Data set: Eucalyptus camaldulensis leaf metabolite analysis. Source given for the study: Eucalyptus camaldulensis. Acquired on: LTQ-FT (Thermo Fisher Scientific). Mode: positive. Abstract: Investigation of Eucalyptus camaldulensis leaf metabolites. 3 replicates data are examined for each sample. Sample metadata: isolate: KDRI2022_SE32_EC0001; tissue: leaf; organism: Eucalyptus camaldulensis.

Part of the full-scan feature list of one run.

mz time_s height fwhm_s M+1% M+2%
639.195 907 1.6e4 10 - -
891.413 907 1.6e4 11 42 -
565.249 907 1.4e4 7 - -
283.133 907 1.4e4 13 - -
291.149 907 1.1e4 11 - -
283.140 909 4.2e4 6 16 -
624.248 910 1.3e4 9 - -
939.203 910 1.1e4 9 - -
379.039 911 1.6e4 22 - -
270.155 913 1.6e4 9 - -
306.125 916 2.6e4 8 - -
311.995 916 1.2e4 12 - -
309.998 917 2.9e4 6 - -
497.211 917 2.0e4 11 - -
271.188 921 1.2e4 16 22 -
309.998 922 3.3e4 39 11 -
287.110 922 1.2e4 9 - -
380.032 924 2.9e4 9 22 -
275.110 926 3.3e4 9 - -
527.231 926 1.4e4 9 - -
275.105 926 1.2e4 11 - -
235.177 928 2.9e4 37 - -
652.115 928 2.9e4 15 29 -
657.070 928 1.6e4 16 29 -
270.156 928 1.3e4 5 - -
271.188 933 1.3e4 19 - -
235.181 937 5.7e4 23 - -
311.995 937 1.2e4 30 - -
270.155 942 2.6e4 12 - -
275.105 942 1.7e4 12 - -
509.283 942 1.2e4 14 26 -
236.184 942 1.2e4 37 - -
275.110 944 4.8e4 12 11 -
527.231 944 1.7e4 10 - -
309.998 947 3.2e4 7 - -
379.039 947 1.7e4 25 - -
469.354 947 1.4e4 36 - -
380.032 949 3.6e4 25 22 -
342.155 950 1.8e4 11 - -
349.140 954 1.6e4 7 - -
355.102 954 1.1e4 12 - -
390.140 956 1.6e4 18 - -
407.116 956 1.3e4 16 - -
402.161 956 1.3e4 16 - -
235.181 958 5.4e4 7 - -
395.095 958 2.7e4 16 16 -
413.142 959 1.1e4 12 - -
469.354 965 1.4e4 26 36 -
235.181 966 5.6e4 8 5 -
380.032 966 3.6e4 21 22 -
308.001 968 4.2e4 25 - -
235.181 970 6.7e4 47 4 -
374.202 974 3.0e4 8 - -
311.995 975 1.3e4 10 - -
379.148 976 4.2e4 15 10 -
379.154 976 3.1e4 13 - -
380.032 978 3.7e4 49 - -
390.140 978 1.9e4 16 - -
377.142 978 1.4e4 6 - -
372.187 978 1.4e4 6 - -
355.103 978 1.4e4 14 - -
379.039 979 1.7e4 35 12 -
816.163 984 1.5e4 10 - -
308.001 988 3.9e4 23 - -
235.180 995 6.1e4 21 - -
271.188 997 1.5e4 89 - -
673.065 999 6.8e4 24 36 4
651.083 999 1.5e4 27 44 -
673.035 999 1.3e4 24 33 -
406.558 999 1.2e4 10 - -
669.093 999 1.1e4 23 36 -
668.099 1001 3.0e4 13 - -
668.080 1001 1.8e4 24 - -
309.999 1009 2.8e4 9 - -
469.354 1009 1.2e4 13 - -
235.181 1011 6.1e4 11 3 -
821.407 1011 1.2e4 24 - -
377.042 1014 2.4e4 16 - -
309.998 1018 3.2e4 9 - -
952.106 1019 1.2e4 14 38 -
235.180 1021 6.2e4 37 19 -
802.111 1021 1.8e4 24 39 -
379.039 1021 1.8e4 49 - -
404.152 1021 1.2e4 5 - -
319.136 1023 2.9e4 7 13 -
807.067 1023 1.4e4 21 - -
382.161 1030 3.0e4 11 - -
382.167 1030 2.3e4 9 - -
404.142 1030 1.6e4 13 - -
420.118 1030 1.1e4 9 - -
820.122 1036 2.3e4 18 33 -
825.077 1036 1.6e4 16 35 -
469.354 1036 1.3e4 15 37 -
503.174 1038 1.2e4 11 - -
311.995 1038 1.2e4 102 18 -
319.137 1039 2.3e4 15 - -
380.032 1041 3.9e4 11 21 15
308.001 1043 4.1e4 59 - -
484.145 1043 1.6e4 9 - -
469.354 1043 1.4e4 12 - -
